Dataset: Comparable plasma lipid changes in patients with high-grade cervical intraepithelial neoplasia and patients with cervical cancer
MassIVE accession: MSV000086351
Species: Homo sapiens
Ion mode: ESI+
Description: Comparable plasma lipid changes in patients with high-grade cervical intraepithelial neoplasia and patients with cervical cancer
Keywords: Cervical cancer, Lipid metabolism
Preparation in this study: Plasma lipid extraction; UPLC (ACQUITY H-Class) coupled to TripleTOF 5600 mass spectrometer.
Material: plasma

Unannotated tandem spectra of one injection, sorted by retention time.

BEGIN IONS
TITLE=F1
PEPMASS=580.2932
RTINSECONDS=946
302.1376 100
302.1425 91
580.2974 82
580.2872 81
301.1364 71
301.1414 71
302.1475 62
301.1266 38
END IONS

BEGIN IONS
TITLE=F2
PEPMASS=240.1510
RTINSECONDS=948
127.0936 100
180.9746 100
127.0825 65
163.0018 65
180.0198 65
198.0853 65
END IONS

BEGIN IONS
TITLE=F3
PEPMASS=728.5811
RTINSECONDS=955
728.5781 100
728.5895 57
711.5326 9
88.1146 5
END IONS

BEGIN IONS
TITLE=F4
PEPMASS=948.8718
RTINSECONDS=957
948.8700 100
948.8875 66
948.8483 44
948.9048 43
948.8569 38
948.6916 27
948.7003 27
948.7351 27
948.7525 27
948.8395 24
948.7220 24
948.9222 19
948.9353 12
948.6567 12
948.8047 12
949.1660 6
949.2618 6
END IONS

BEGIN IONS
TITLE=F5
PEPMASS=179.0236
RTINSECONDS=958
179.0238 100
120.9743 62
138.0010 53
120.9790 46
137.9944 46
162.0019 38
72.0507 23
118.9687 23
123.0453 23
72.0435 15
END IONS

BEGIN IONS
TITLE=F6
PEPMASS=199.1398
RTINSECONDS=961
158.0111 100
199.1423 84
111.1153 45
111.1183 34
157.9720 28
158.0182 28
157.1066 16
180.9933 16
END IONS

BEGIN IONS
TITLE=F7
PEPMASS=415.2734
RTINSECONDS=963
415.2686 100
88.1118 11
89.1147 11
END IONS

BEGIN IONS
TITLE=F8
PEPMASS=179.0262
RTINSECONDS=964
179.0295 100
179.0257 48
120.9760 41
137.9961 31
138.0027 31
120.9806 20
120.9837 14
161.9966 10
148.9866 7
END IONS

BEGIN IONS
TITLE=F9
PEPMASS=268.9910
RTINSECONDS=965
186.9957 100
268.9911 100
186.9880 80
251.9686 71
104.9945 61
251.9641 51
104.9916 39
END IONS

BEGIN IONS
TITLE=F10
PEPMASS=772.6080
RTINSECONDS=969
772.6118 100
772.6236 66
772.6039 58
772.5883 52
772.5765 19
772.6511 19
772.5568 9
772.6628 9
772.4587 6
772.6943 6
772.7375 6
772.6825 5
772.8475 5
772.9025 3
772.9575 3
END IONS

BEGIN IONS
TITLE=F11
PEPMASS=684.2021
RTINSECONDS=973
684.1931 100
684.1857 64
684.2004 64
684.2115 59
684.5405 45
684.2226 41
684.5479 41
684.5590 27
684.5848 27
684.1746 23
684.5663 23
684.5737 23
684.5257 14
684.6107 14
683.9196 9
684.0526 9
684.1487 9
684.4666 9
END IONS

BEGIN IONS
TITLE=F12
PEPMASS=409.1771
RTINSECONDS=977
409.1820 100
59.0694 28
351.1682 28
392.2974 28
END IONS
